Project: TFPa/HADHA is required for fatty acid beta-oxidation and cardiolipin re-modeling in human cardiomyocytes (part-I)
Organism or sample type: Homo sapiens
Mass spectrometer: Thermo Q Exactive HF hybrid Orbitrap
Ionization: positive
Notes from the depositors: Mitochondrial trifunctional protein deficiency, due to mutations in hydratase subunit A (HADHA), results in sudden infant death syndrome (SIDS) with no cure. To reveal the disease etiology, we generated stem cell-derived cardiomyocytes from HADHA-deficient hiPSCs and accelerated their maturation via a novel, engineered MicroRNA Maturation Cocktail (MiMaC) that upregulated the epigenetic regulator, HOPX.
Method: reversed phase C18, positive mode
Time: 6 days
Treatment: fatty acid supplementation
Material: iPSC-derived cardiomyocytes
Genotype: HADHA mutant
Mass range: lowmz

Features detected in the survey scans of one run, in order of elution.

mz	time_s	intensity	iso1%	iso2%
225.7196	200	4.3e5	-	-
870.3448	200	3.4e5	-	-
928.4088	200	3.3e5	-	-
943.4206	200	3.0e5	-	-
226.1025	200	2.1e5	-	-
958.4573	201	1.1e6	52	26
929.4057	201	1.1e6	-	-
907.8504	201	1.8e6	-	-
214.0799	201	1.0e6	-	-
547.4575	201	1.0e6	-	-
217.0885	201	7.4e5	-	-
916.4089	201	7.2e5	-	-
617.5360	201	4.0e5	-	-
214.0739	201	3.3e5	-	-
923.3225	202	1.7e5	-	-
965.3077	202	3.3e5	-	-
125.1073	202	2.7e5	-	-
338.2324	203	1.6e5	-	-
515.4567	203	2.3e5	-	-
381.2978	204	3.3e5	-	-
242.1205	204	3.0e5	-	-
130.1612	204	3.0e5	-	-
411.3400	204	1.8e5	-	-
371.2403	204	1.7e5	-	-
681.4946	204	1.7e5	91	-
490.4251	204	1.3e6	39	-
659.4810	204	2.7e5	61	-
415.2113	204	1.8e5	-	-
691.4181	204	1.2e6	41	13
447.3468	204	3.3e5	-	-
614.4086	204	1.7e5	-	-
131.1623	205	1.6e6	-	-
167.0338	205	1.5e6	5	-
450.3576	205	1.3e6	33	-
798.5876	205	1.1e6	70	-
471.2247	205	7.5e5	12	28
121.0284	205	7.5e5	-	-
261.1484	205	6.3e5	-	-
505.4724	205	5.0e5	-	-
422.3260	205	3.5e5	-	-
819.5149	205	2.7e5	-	-
400.9120	205	2.5e5	-	-
214.1087	205	2.2e5	-	-
520.4361	205	2.2e5	-	-
503.4568	205	1.9e6	41	-
209.0807	205	1.3e6	14	-
454.2926	205	1.2e6	18	-
191.0702	205	1.0e6	9	-
615.4546	205	3.4e5	89	-
481.2532	205	3.3e5	-	-
593.4421	205	3.0e5	76	-
190.0498	205	2.6e5	-	-
449.3369	205	2.1e5	-	-
312.3260	206	3.4e5	-	-
371.3153	206	8.8e5	25	-
416.3730	207	2.9e5	-	-
571.4283	207	2.8e5	-	-
388.3421	207	2.4e5	-	-
471.3805	207	5.2e5	24	-
470.3724	207	2.8e5	-	-
448.3897	207	1.8e5	-	-
658.4419	207	1.7e5	-	-
636.4597	208	2.1e6	34	9
368.4249	208	7.1e5	28	-
568.1915	208	6.4e5	48	31
425.4463	208	3.2e5	-	-
549.4158	208	2.3e5	-	-
916.4095	208	2.2e5	-	-
469.3649	208	2.0e5	-	-
383.3995	208	1.9e5	-	-
899.3814	208	1.9e5	-	-
441.3335	208	1.8e5	-	-
431.3880	208	1.7e5	-	-
350.3415	208	2.6e5	-	-
198.1767	208	2.3e5	-	-
220.9344	208	1.6e5	-	-
447.3828	209	3.1e5	-	-
487.3753	209	2.7e5	-	-
527.4027	209	2.3e5	48	-
515.4568	209	1.9e5	-	-
395.3132	209	3.5e5	26	-
258.0974	209	2.3e5	-	-
458.4203	209	2.3e5	31	-
579.2927	209	2.0e5	-	-
510.4516	209	2.0e5	-	-
505.3894	209	2.5e5	41	-
531.4884	210	4.9e5	36	-
226.9512	210	3.7e5	-	-
216.9226	211	4.9e5	-	-
381.2977	211	4.9e5	19	-
225.2092	211	2.6e5	-	-
196.1591	211	1.9e5	-	-
218.9197	211	1.9e5	-	-
208.8911	211	1.6e5	-	-
409.3789	211	4.0e5	29	-
130.1626	212	2.6e5	-	-
164.9205	212	2.3e5	-	-
461.3624	212	7.3e5	28	-
548.4672	212	3.8e5	32	-
364.3573	213	1.2e6	25	-
317.1148	213	3.6e5	-	-
506.4198	213	2.0e5	-	-
451.4617	213	1.8e5	-	-
214.0705	213	2.5e5	-	-
367.3185	214	3.3e5	-	-
211.1934	214	3.0e5	-	-
214.1085	215	2.3e5	-	-
473.3179	215	2.2e5	-	-
166.0975	215	3.5e5	-	-
206.8938	215	1.8e5	-	-
684.4966	216	1.3e6	36	13
334.3079	217	3.1e5	-	-
279.1409	217	1.8e5	-	-
129.1022	217	6.3e5	6	-
130.1614	217	3.5e5	-	-
455.4095	217	3.0e5	37	-
706.4779	217	2.6e5	18	-
236.1675	218	1.3e6	10	-
519.4885	218	7.9e5	41	-
140.0682	218	5.7e5	-	-
188.0547	218	4.2e5	-	-
463.3782	218	3.5e5	-	-
164.9299	218	2.7e5	-	-
550.3926	218	1.8e5	-	-
279.1770	218	1.7e5	-	-
196.1800	218	1.7e5	-	-
485.3597	218	1.7e5	-	-
210.1099	218	1.6e5	-	-
382.3792	218	5.7e5	25	-
371.2402	218	3.7e5	26	-
256.8206	218	2.0e5	-	-
710.5123	218	1.8e5	-	-
142.9481	218	1.8e5	-	-
476.3288	219	7.4e5	31	-
546.4071	219	5.5e5	30	-
459.3021	219	3.7e5	29	-
675.6763	219	3.4e5	37	-
504.3596	219	2.9e5	-	-
660.4961	219	2.2e5	-	-
432.2379	219	2.0e5	-	-
560.4228	219	1.7e5	53	-
383.3994	219	5.0e5	28	-
702.2136	220	2.1e6	69	52
323.1965	220	2.5e5	-	-
548.4674	221	1.9e6	36	8
506.4203	221	1.5e6	33	-
483.3442	221	9.7e5	33	-
259.1473	221	2.3e5	-	-
533.5039	221	1.1e6	37	-
562.4829	221	8.2e5	36	-
474.1098	222	2.4e5	-	-
472.1124	222	3.3e5	-	-
429.2402	222	3.0e5	29	-
471.1049	222	2.9e5	-	-
473.1015	222	2.3e5	-	-
196.1590	222	2.0e5	-	-
517.4726	223	1.2e6	37	-
464.3730	223	9.2e5	28	4
691.4182	223	3.3e5	-	-
520.4362	223	2.6e5	-	-
520.4913	223	2.0e5	-	-
130.1614	224	2.8e5	-	-
420.3188	225	5.4e5	-	-
463.3782	225	4.2e5	-	-
901.3450	225	1.6e6	56	25
918.3713	225	1.3e6	60	23
923.3267	225	1.1e6	64	24
946.4023	225	8.6e5	58	26
988.4501	225	7.5e5	72	32
1002.4653	225	3.7e5	76	27
945.3819	225	1.9e5	-	-
836.5434	226	2.0e5	-	-
612.4044	226	1.6e5	29	-
214.1053	227	3.3e5	-	-
710.5335	227	2.4e5	-	-
441.2973	228	1.2e6	31	-
575.4894	228	6.2e5	38	-
645.5673	228	3.5e5	48	-
553.4073	228	2.0e5	-	-
659.5831	228	1.8e5	-	-
419.3154	228	1.8e6	-	-
546.5078	230	3.1e5	-	-
496.3996	230	2.8e5	34	-
361.2736	231	2.4e5	-	-
839.4807	231	1.8e5	-	-
582.3942	231	3.2e5	47	-
719.5698	231	2.7e5	33	-
533.5044	231	2.9e5	50	-
531.4885	232	1.1e6	34	-
480.4056	233	4.6e5	38	-
550.4829	233	2.7e5	45	-
838.5589	233	2.4e5	48	-
196.1800	233	1.9e5	-	-
342.1677	233	1.8e5	-	-
339.2895	233	1.8e5	-	-
337.2736	233	6.7e5	22	-
776.5795	233	4.7e5	50	10
812.5439	233	3.6e5	46	-
817.4988	233	3.0e5	44	-
463.3777	233	2.3e5	-	-
198.1766	233	2.1e5	-	-
642.2103	234	7.6e5	63	46
447.3830	234	5.0e5	37	-
793.4991	234	3.9e5	48	-
788.5435	234	3.9e5	46	-
815.4802	234	2.4e5	54	-
771.5156	234	1.7e5	61	-
214.1017	234	8.4e5	-	-
152.0473	234	3.0e5	-	-
142.0039	234	2.3e5	-	-
130.1613	235	3.5e5	-	-
686.5119	235	2.0e5	43	-
579.2926	235	1.9e5	-	-
139.1230	236	3.1e5	-	-
225.2092	236	3.0e5	-	-
559.5200	236	2.0e5	40	-
636.4963	237	2.0e6	38	8
455.3131	237	4.4e5	-	-
517.4726	237	2.1e5	44	-
131.1623	237	1.7e6	-	-
496.3997	238	7.5e5	34	-
433.3311	238	4.5e5	33	-
524.4311	238	3.8e5	35	-
501.3547	238	2.1e5	-	-
566.4781	238	1.9e5	-	-
353.3413	238	1.6e5	-	-
463.3783	238	1.2e6	29	-
752.5224	238	3.7e5	52	-
480.4050	239	1.2e6	31	3
550.4831	239	7.6e5	34	-
508.4361	239	5.8e5	29	-
485.3600	239	4.9e5	35	-
564.4985	239	2.2e5	-	-
453.4777	239	1.7e5	-	-
232.1195	239	8.6e5	-	-
214.0739	239	3.9e5	-	-
226.2166	239	2.1e5	-	-
317.1148	240	3.6e5	-	-
198.1767	240	2.5e5	-	-
545.5043	241	1.2e6	41	-
614.4110	241	2.0e5	-	-
213.2320	241	1.8e5	-	-
662.5120	242	3.6e5	51	-
125.1073	242	3.4e5	-	-
592.4336	242	2.7e5	52	-
437.4099	242	2.7e5	-	-
464.3730	242	3.0e5	-	-
1175.7020	243	4.0e5	61	27
447.3831	243	3.3e5	-	-
130.1619	243	2.9e5	-	-
483.4408	243	2.0e5	16	-
187.0615	243	5.8e5	-	-
1153.7207	243	5.6e5	74	38
352.2482	243	4.1e5	-	-
547.5198	243	4.0e5	45	-
779.5415	243	2.2e5	35	-
505.4224	243	1.6e5	-	-
214.0800	243	9.5e5	-	-
697.5257	243	4.0e5	36	-
385.2735	243	2.4e5	32	-
214.0706	243	2.4e5	-	-
338.2326	243	2.3e5	-	-
675.5437	244	1.9e6	42	9
838.5592	244	6.6e5	51	18
712.5278	244	5.5e5	46	-
843.5146	244	4.3e5	59	-
821.5314	244	2.6e5	33	-
196.1591	244	1.7e5	-	-
865.4960	244	2.4e5	-	-
594.4487	244	2.0e5	23	-
196.1589	245	1.8e5	-	-
776.2322	246	1.0e6	72	55
367.2673	246	5.0e5	-	-
702.5072	246	4.1e5	45	-
531.4881	246	3.3e5	39	-
381.2828	246	2.8e5	15	-
485.3598	247	5.5e5	33	-
187.0575	247	3.8e5	-	-
211.1935	248	3.4e5	-	-
791.4812	248	2.0e5	52	-
214.1010	249	7.2e5	-	-
723.5412	249	7.0e5	43	-
804.5538	249	5.8e5	56	21
769.4990	249	4.0e5	44	-
435.3595	249	3.7e5	-	-
522.4645	249	2.5e5	-	-
819.5146	249	8.3e5	47	15
561.5349	249	4.7e5	41	-
135.0838	249	4.4e5	-	-
545.5037	249	4.1e5	27	-
764.5439	249	4.0e5	70	-
841.4967	249	3.7e5	62	-
700.4894	249	2.5e5	44	-
313.2735	249	2.3e5	-	-
538.3679	250	4.9e5	40	-
747.5164	250	2.5e5	41	-
340.3572	250	2.5e5	-	-
814.5591	250	1.4e6	50	16
463.3780	250	1.0e6	33	-
361.2735	250	8.6e5	34	-
480.4044	250	8.1e5	28	-
797.5327	250	5.9e5	42	-
311.2579	250	2.7e5	-	-
942.4618	251	1.5e6	-	-
788.5439	251	3.6e5	54	-
949.3130	251	2.5e5	36	29
960.4897	251	2.3e5	-	-
998.5235	251	2.2e5	81	-
719.5698	251	2.0e5	-	-
960.3439	251	1.6e5	-	-
984.5080	251	1.2e6	67	25
217.3392	251	1.2e6	18	-
778.5378	251	1.0e6	47	25
217.3459	251	7.7e5	13	-
217.5900	251	6.7e5	-	-
917.4395	251	6.4e5	-	-
221.5956	251	5.4e5	17	-
823.5484	251	4.1e5	53	-
217.5967	251	4.0e5	-	-
221.6025	251	3.3e5	-	-
221.8464	251	3.3e5	-	-
221.8532	251	2.1e5	-	-
840.5742	252	1.2e6	55	16
457.3883	252	9.3e5	34	-
387.2891	252	6.4e5	33	-
728.5224	252	1.0e6	50	-
845.5301	252	2.9e5	-	-
943.4652	253	1.1e6	28	-
927.4257	253	7.2e5	92	-
935.7516	253	6.7e5	58	-
907.3278	253	6.3e5	56	28
973.5023	253	5.8e5	29	-
304.2107	253	2.7e5	-	-
547.3583	253	2.6e5	-	-
239.1150	253	2.5e5	-	-
1024.4791	253	1.7e5	-	-
1054.4235	253	1.7e5	-	-
239.3662	253	1.6e5	-	-
773.5321	253	1.8e6	59	15
559.5195	253	1.5e6	34	-
502.4461	253	7.3e5	40	-
755.5217	253	3.9e5	-	-
537.3288	253	2.5e5	-	-
795.5142	253	2.1e6	45	-
925.7462	253	6.1e5	49	-
214.1087	253	2.1e5	-	-
926.5742	253	2.0e5	-	-
817.4961	254	7.8e5	54	-
448.3906	254	6.9e5	40	-
820.5169	254	2.0e5	-	-
492.4407	254	1.1e6	37	-
915.7406	254	2.2e5	57	-
875.4542	254	1.8e5	-	-
548.5033	254	1.7e5	49	-
153.1386	254	1.6e5	-	-
383.3306	255	5.6e5	32	-
841.4971	255	2.0e5	-	-
216.9226	255	1.7e5	-	-
130.1633	255	1.6e5	-	-
427.3778	255	3.7e5	39	-
444.4044	255	3.5e5	-	-
561.5348	255	2.5e5	33	-
472.4358	255	2.4e5	-	-
195.1226	255	2.1e5	-	-
226.9513	255	1.8e5	-	-
677.5589	255	1.7e5	53	-
437.3454	256	4.8e5	-	-
283.2743	256	2.6e5	-	-
854.5698	256	2.1e5	68	-
210.0582	256	1.9e5	-	-
449.3595	256	1.7e5	-	-
859.5329	257	1.5e6	50	18
726.5043	257	3.1e5	49	-
493.4081	257	2.1e5	-	-
435.3215	257	1.9e5	-	-
734.5693	257	1.8e5	-	-
549.4876	257	1.8e5	-	-
748.5488	257	1.6e5	32	-
447.3830	257	1.1e6	-	-
325.2203	257	1.0e6	-	-
776.5198	257	9.2e5	55	-
903.4974	257	7.1e5	51	17
187.0615	257	6.0e5	-	-
281.1649	257	5.5e5	-	-
352.2481	257	4.8e5	-	-
214.0321	258	1.7e5	-	-
132.1382	258	4.7e5	-	-
448.3502	258	1.6e5	-	-
187.0574	259	4.2e5	-	-
447.3468	259	5.0e5	-	-
573.5353	259	3.0e5	43	-
711.5405	259	2.6e5	24	-
130.1644	259	1.8e5	-	-
929.5127	260	8.4e5	-	-
492.4046	260	6.1e5	-	-
923.4985	260	2.2e5	49	-
432.2379	260	1.8e5	-	-
213.2321	260	1.8e5	-	-
214.9520	260	1.6e5	-	-
236.1675	260	9.8e5	10	-
